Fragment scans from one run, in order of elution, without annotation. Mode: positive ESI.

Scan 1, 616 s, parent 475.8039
(89.060 613) / (133.083 999) / (165.094 537) / (166.093 698) / (175.108 368) / (177.113 358) / (235.136 349) / (277.210 547) / (321.275 349) / (353.208 358) / (411.727 659) / (459.280 519) / (465.817 443) / (467.298 990)

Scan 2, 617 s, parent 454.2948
(94.072 208) / (144.075 275) / (166.090 241) / (173.093 333) / (221.143 250) / (234.187 333) / (276.159 283) / (277.218 300) / (324.236 300) / (337.691 250) / (344.681 241) / (375.197 291) / (451.295 999) / (452.300 524)

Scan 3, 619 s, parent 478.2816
(89.057 156) / (188.104 165) / (254.121 132) / (255.143 104) / (260.172 124) / (277.217 209) / (329.965 104) / (411.733 124) / (459.280 173) / (459.314 160) / (467.311 177) / (475.788 185) / (476.305 233) / (478.280 999)

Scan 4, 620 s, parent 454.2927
(90.057 215) / (121.063 411) / (127.077 304) / (165.100 372) / (210.114 274) / (232.131 225) / (265.168 245) / (304.212 401) / (386.741 255) / (389.219 783) / (408.886 264) / (445.261 264) / (451.288 999) / (452.313 509)

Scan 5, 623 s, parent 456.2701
(113.141 106) / (133.085 160) / (155.103 270) / (166.092 163) / (188.045 122) / (216.067 125) / (232.134 140) / (279.224 122) / (326.203 110) / (345.701 125) / (389.716 247) / (445.795 133) / (451.234 148) / (456.270 999)

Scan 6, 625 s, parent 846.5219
(89.059 51) / (199.094 51) / (232.088 67) / (257.137 63) / (262.109 89) / (277.215 51) / (419.226 89) / (524.271 58) / (773.419 58) / (808.012 163) / (842.534 67) / (842.571 101) / (843.568 56) / (846.527 999)

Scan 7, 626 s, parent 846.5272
(117.072 42) / (216.104 42) / (245.095 54) / (273.125 68) / (463.272 61) / (536.193 46) / (669.457 61) / (808.000 166) / (825.550 66) / (842.585 220) / (843.288 49) / (843.556 103) / (843.650 53) / (846.525 999)

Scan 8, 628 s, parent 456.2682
(122.066 116) / (177.121 198) / (188.109 138) / (232.088 112) / (234.209 112) / (243.115 112) / (254.136 151) / (389.219 267) / (445.280 245) / (453.255 138) / (453.772 172) / (453.813 168) / (454.294 129) / (456.274 999)

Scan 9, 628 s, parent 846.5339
(133.085 48) / (222.880 51) / (234.189 109) / (287.151 51) / (419.216 78) / (478.772 44) / (523.254 49) / (808.005 148) / (808.972 60) / (823.182 51) / (842.563 133) / (843.576 83) / (844.443 46) / (846.525 999)

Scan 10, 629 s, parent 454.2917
(81.034 373) / (144.078 400) / (199.109 426) / (233.192 586) / (331.210 386) / (348.724 480) / (375.198 639) / (389.212 999) / (390.217 373) / (445.299 493) / (445.775 373) / (451.232 879) / (451.283 533) / (452.295 959)

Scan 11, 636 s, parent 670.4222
(133.088 17) / (171.064 17) / (232.090 25) / (243.120 20) / (244.122 18) / (315.173 21) / (331.172 19) / (419.219 16) / (597.307 14) / (597.341 19) / (649.444 21) / (667.474 81) / (670.422 999)

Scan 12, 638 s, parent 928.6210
(89.042 88) / (117.089 107) / (119.077 92) / (133.091 162) / (271.146 92) / (321.038 110) / (416.831 103) / (500.811 99) / (731.753 92) / (759.481 114) / (923.987 162) / (924.038 129) / (925.040 147) / (928.616 999)

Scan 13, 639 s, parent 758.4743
(148.092 26) / (155.069 25) / (199.089 33) / (234.190 33) / (243.118 32) / (259.123 29) / (331.173 30) / (359.198 26) / (507.275 64) / (685.374 42) / (713.445 27) / (754.525 88) / (755.526 90) / (758.472 999)

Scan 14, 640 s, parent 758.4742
(171.063 38) / (232.085 62) / (271.150 52) / (331.176 41) / (375.199 40) / (391.192 59) / (419.213 51) / (435.211 35) / (479.256 47) / (508.285 59) / (737.521 39) / (754.499 51) / (755.558 48) / (758.474 999)

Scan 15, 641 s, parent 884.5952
(89.060 189) / (121.064 124) / (133.089 104) / (221.149 64) / (229.003 56) / (233.188 146) / (275.201 76) / (277.216 131) / (757.504 65) / (758.469 58) / (867.578 136) / (868.590 81) / (869.580 60) / (884.589 999)

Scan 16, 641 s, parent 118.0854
(101.021 71) / (118.086 999)

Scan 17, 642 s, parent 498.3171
(89.062 194) / (102.067 229) / (113.134 174) / (133.084 403) / (210.107 219) / (241.218 164) / (277.218 358) / (304.197 204) / (326.216 189) / (487.321 234) / (489.317 189) / (495.242 194) / (495.318 999) / (496.313 597)

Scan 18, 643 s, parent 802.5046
(135.116 28) / (243.119 77) / (391.180 34) / (435.224 40) / (463.252 84) / (479.248 59) / (519.347 30) / (669.418 48) / (729.403 31) / (730.411 31) / (781.520 30) / (798.552 152) / (799.569 57) / (802.497 999)

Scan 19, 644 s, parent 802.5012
(89.061 28) / (171.059 37) / (199.092 32) / (232.093 29) / (233.201 25) / (243.120 25) / (271.148 56) / (306.133 53) / (331.183 29) / (419.235 25) / (568.290 30) / (798.539 79) / (799.551 61) / (802.500 999)

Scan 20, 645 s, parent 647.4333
(89.061 160) / (121.063 187) / (131.066 107) / (133.086 297) / (165.090 229) / (175.131 103) / (177.109 225) / (233.186 191) / (278.216 99) / (303.232 103) / (309.193 145) / (321.257 133) / (535.323 175) / (647.426 999)

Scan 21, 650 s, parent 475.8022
(89.060 437) / (121.065 525) / (133.084 999) / (144.079 348) / (177.110 599) / (188.101 444) / (210.115 407) / (408.746 621) / (411.228 718) / (459.287 696) / (465.313 370) / (467.293 503) / (467.790 355) / (475.802 681)

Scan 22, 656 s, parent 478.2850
(133.081 165) / (177.113 145) / (248.221 118) / (254.137 161) / (276.155 124) / (282.185 131) / (411.226 219) / (411.723 118) / (459.274 272) / (467.290 128) / (467.828 145) / (475.804 138) / (476.320 124) / (478.281 999)

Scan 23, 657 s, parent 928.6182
(89.059 270) / (121.065 118) / (233.186 121) / (240.912 108) / (247.933 108) / (275.237 115) / (277.211 140) / (321.263 102) / (472.942 111) / (628.846 130) / (821.462 134) / (924.025 220) / (924.997 121) / (928.628 999)

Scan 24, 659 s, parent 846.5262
(184.889 58) / (234.195 42) / (277.070 59) / (315.172 51) / (419.238 53) / (595.342 59) / (713.441 74) / (808.003 200) / (809.011 42) / (825.561 50) / (842.580 116) / (843.525 44) / (843.589 76) / (846.529 999)

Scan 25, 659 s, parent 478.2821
(80.054 160) / (89.056 253) / (107.039 141) / (165.090 178) / (166.091 239) / (177.116 267) / (218.153 150) / (254.139 197) / (411.726 300) / (437.229 174) / (438.237 145) / (451.224 286) / (459.262 192) / (478.287 999)

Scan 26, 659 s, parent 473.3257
(89.058 619) / (121.063 195) / (125.101 220) / (133.086 475) / (177.115 295) / (221.134 180) / (232.096 270) / (233.186 485) / (277.218 425) / (321.243 200) / (359.202 999) / (409.249 480) / (459.277 320) / (465.854 205)

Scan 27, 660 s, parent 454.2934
(121.067 860) / (133.088 784) / (135.079 384) / (166.089 384) / (271.178 400) / (304.194 553) / (389.207 384) / (389.724 538) / (408.215 538) / (410.996 415) / (451.224 999) / (451.286 830) / (451.339 384) / (452.195 507)

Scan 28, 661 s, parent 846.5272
(89.060 41) / (188.061 74) / (235.198 32) / (348.167 36) / (421.231 33) / (544.962 34) / (675.976 32) / (807.992 107) / (825.561 33) / (842.573 65) / (843.527 45) / (843.575 62) / (844.348 33) / (846.528 999)

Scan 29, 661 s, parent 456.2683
(121.060 126) / (127.035 105) / (151.098 105) / (248.128 134) / (252.870 109) / (389.219 185) / (389.722 109) / (393.740 113) / (408.203 113) / (421.480 130) / (445.285 243) / (451.233 197) / (453.762 176) / (456.267 999)

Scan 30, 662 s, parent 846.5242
(87.045 56) / (89.061 35) / (221.138 42) / (347.163 37) / (480.255 51) / (595.329 34) / (675.975 51) / (807.999 226) / (809.001 68) / (842.580 121) / (843.577 58) / (843.945 33) / (844.545 43) / (846.530 999)

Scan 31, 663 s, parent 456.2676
(87.043 113) / (146.997 89) / (204.084 95) / (209.116 86) / (224.947 92) / (247.752 89) / (282.176 107) / (282.686 131) / (302.915 89) / (389.213 107) / (436.225 98) / (444.121 104) / (451.225 101) / (456.266 999)

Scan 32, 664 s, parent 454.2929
(121.077 437) / (133.084 999) / (209.133 281) / (211.126 446) / (232.132 427) / (233.193 427) / (254.136 310) / (359.252 456) / (389.694 242) / (389.728 242) / (429.194 281) / (437.376 340) / (445.778 330) / (451.287 795)

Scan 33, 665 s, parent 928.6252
(89.059 190) / (133.080 143) / (207.095 92) / (233.188 187) / (234.193 107) / (277.219 86) / (408.930 86) / (565.650 89) / (620.668 80) / (680.630 83) / (757.484 190) / (801.487 101) / (924.008 238) / (928.626 999)

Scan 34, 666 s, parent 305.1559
(91.057 74) / (212.230 81) / (237.888 78) / (303.138 215) / (305.157 999)

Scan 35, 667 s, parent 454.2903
(80.050 210) / (89.055 217) / (133.086 586) / (136.130 290) / (188.103 253) / (233.191 311) / (282.182 492) / (389.724 253) / (445.282 239) / (445.299 290) / (445.778 405) / (451.286 999) / (452.292 478) / (454.286 304)

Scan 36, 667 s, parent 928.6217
(89.062 109) / (119.049 83) / (121.061 83) / (176.098 118) / (287.156 100) / (387.237 98) / (525.671 83) / (757.462 154) / (759.470 89) / (888.673 86) / (912.585 92) / (924.015 225) / (925.020 222) / (928.622 999)

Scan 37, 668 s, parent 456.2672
(89.058 175) / (133.084 111) / (166.087 100) / (177.111 205) / (188.091 83) / (199.121 100) / (266.110 128) / (347.164 92) / (389.711 105) / (445.282 283) / (451.214 100) / (452.226 97) / (453.781 114) / (456.268 999)

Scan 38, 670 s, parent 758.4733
(155.074 26) / (199.098 30) / (215.117 20) / (216.088 20) / (233.188 21) / (244.123 25) / (262.098 22) / (331.171 29) / (435.219 25) / (507.277 37) / (685.373 54) / (754.523 69) / (755.510 53) / (758.476 999)

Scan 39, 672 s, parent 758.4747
(89.056 27) / (155.063 25) / (171.072 25) / (215.070 23) / (243.118 45) / (246.103 41) / (287.149 27) / (331.174 38) / (507.265 23) / (523.268 30) / (754.517 70) / (755.526 71) / (756.879 22) / (758.475 999)

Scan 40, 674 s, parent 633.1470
(167.054 95) / (177.108 78) / (223.064 119) / (225.040 122) / (226.044 150) / (254.142 76) / (299.060 174) / (300.054 83) / (301.058 104) / (356.069 95) / (357.064 128) / (371.105 96) / (373.095 287) / (633.150 999)

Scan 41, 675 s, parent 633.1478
(89.060 40) / (216.915 31) / (223.061 71) / (223.927 36) / (225.043 74) / (301.062 47) / (355.065 72) / (371.091 53) / (372.097 70) / (373.098 100) / (374.093 61) / (427.046 34) / (540.286 32) / (633.147 999)

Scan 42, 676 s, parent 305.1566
(174.060 100) / (200.863 58) / (219.872 66) / (220.887 83) / (299.891 133) / (300.890 75) / (302.878 54) / (303.131 120) / (303.306 108) / (305.154 999)

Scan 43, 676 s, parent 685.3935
(129.039 78) / (137.100 90) / (184.887 112) / (246.924 74) / (293.254 62) / (319.156 102) / (331.148 62) / (366.022 74) / (474.753 78) / (631.357 87) / (682.362 87) / (683.395 549) / (683.507 68) / (685.398 999)

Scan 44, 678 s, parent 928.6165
(89.058 139) / (115.035 143) / (133.082 177) / (177.110 118) / (233.201 181) / (277.207 211) / (342.907 160) / (419.682 118) / (519.260 148) / (669.410 148) / (757.464 384) / (911.605 257) / (924.026 126) / (928.620 999)

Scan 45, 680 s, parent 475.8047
(89.062 582) / (133.085 999) / (167.099 265) / (188.105 370) / (209.118 318) / (210.116 377) / (270.153 278) / (277.218 278) / (283.177 364) / (323.733 298) / (411.727 271) / (459.283 490) / (473.335 284) / (475.799 642)

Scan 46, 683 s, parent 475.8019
(89.059 803) / (121.060 480) / (177.111 480) / (188.098 793) / (226.119 401) / (233.182 637) / (265.161 470) / (284.203 431) / (408.844 421) / (409.251 999) / (409.779 460) / (411.720 578) / (459.281 539) / (465.308 411)

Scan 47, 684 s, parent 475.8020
(121.068 624) / (133.085 824) / (166.088 475) / (177.110 358) / (210.119 491) / (221.142 524) / (233.182 383) / (260.170 333) / (363.170 483) / (371.227 383) / (411.730 516) / (459.285 999) / (464.809 366) / (473.333 375)

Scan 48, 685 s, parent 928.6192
(87.043 178) / (89.056 141) / (133.086 141) / (135.122 123) / (276.960 108) / (277.036 126) / (277.216 394) / (484.235 137) / (625.389 186) / (757.488 175) / (842.856 134) / (911.597 200) / (912.603 137) / (928.620 999)

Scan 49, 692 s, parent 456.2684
(103.035 70) / (107.966 79) / (133.090 207) / (171.063 91) / (226.119 107) / (243.117 72) / (353.217 67) / (389.213 123) / (389.719 91) / (407.212 107) / (445.278 107) / (453.275 70) / (454.278 72) / (456.269 999)

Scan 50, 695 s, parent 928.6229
(115.074 120) / (133.083 178) / (233.191 286) / (247.933 129) / (278.215 162) / (418.133 124) / (441.199 129) / (757.469 228) / (758.516 145) / (911.596 162) / (912.603 203) / (924.014 357) / (924.998 240) / (928.619 999)

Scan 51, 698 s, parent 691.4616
(87.046 495) / (89.061 956) / (107.069 321) / (133.084 860) / (191.108 443) / (234.194 365) / (262.186 443) / (297.171 313) / (303.239 391) / (321.258 504) / (415.261 530) / (625.381 365) / (688.389 478) / (691.468 999)

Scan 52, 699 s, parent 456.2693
(90.065 112) / (155.017 112) / (199.097 196) / (210.119 256) / (259.083 108) / (267.880 132) / (270.145 124) / (375.201 124) / (389.214 248) / (411.034 112) / (445.274 132) / (451.233 176) / (454.302 164) / (456.273 999)

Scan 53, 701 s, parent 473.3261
(89.060 508) / (121.065 251) / (133.084 251) / (177.111 653) / (254.143 191) / (277.217 416) / (359.210 572) / (408.753 269) / (411.230 554) / (459.273 248) / (464.812 196) / (465.311 271) / (467.288 205) / (471.334 999)

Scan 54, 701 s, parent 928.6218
(89.057 143) / (133.084 224) / (133.105 166) / (165.087 154) / (184.884 228) / (234.192 154) / (277.212 158) / (713.445 177) / (757.471 420) / (758.479 255) / (801.511 220) / (889.543 166) / (912.590 259) / (928.615 999)

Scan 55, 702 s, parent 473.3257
(89.058 446) / (121.064 354) / (133.084 718) / (165.089 257) / (209.112 199) / (233.187 359) / (234.183 189) / (277.215 223) / (359.210 999) / (363.174 218) / (411.235 344) / (467.290 242) / (467.792 189) / (471.329 310)

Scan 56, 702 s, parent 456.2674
(89.068 65) / (113.131 109) / (133.087 67) / (147.073 78) / (155.095 78) / (233.177 62) / (260.170 62) / (276.156 78) / (338.137 78) / (342.192 85) / (389.210 122) / (445.271 129) / (445.775 67) / (456.270 999)

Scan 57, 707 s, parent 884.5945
(99.087 42) / (133.082 77) / (135.081 49) / (177.111 108) / (233.188 146) / (233.211 52) / (244.043 44) / (259.200 50) / (277.215 223) / (360.335 55) / (713.458 122) / (867.587 157) / (869.581 63) / (884.597 999)

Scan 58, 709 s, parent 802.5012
(199.093 29) / (287.146 33) / (347.166 22) / (479.218 22) / (523.276 26) / (568.311 19) / (663.041 19) / (730.422 22) / (781.503 37) / (798.547 158) / (799.550 83) / (800.445 19) / (800.643 19) / (802.499 999)

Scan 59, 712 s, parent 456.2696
(89.060 698) / (91.056 361) / (182.090 397) / (184.892 433) / (188.100 999) / (235.226 325) / (282.179 373) / (299.186 421) / (326.779 313) / (348.229 349) / (389.715 481) / (433.694 325) / (446.290 385) / (451.241 493)

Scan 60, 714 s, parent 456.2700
(121.068 80) / (129.991 58) / (133.083 129) / (188.100 64) / (232.128 120) / (260.165 69) / (276.231 77) / (277.213 82) / (304.186 144) / (393.219 62) / (407.200 62) / (441.290 64) / (446.255 73) / (456.267 999)

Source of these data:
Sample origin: Citrus sinensis
Mass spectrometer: maXis 4G
Material: leaf
Extract: ethanol (100%)
Study: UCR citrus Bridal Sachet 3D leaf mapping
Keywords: citrus, orange, HLB, greening, leaf
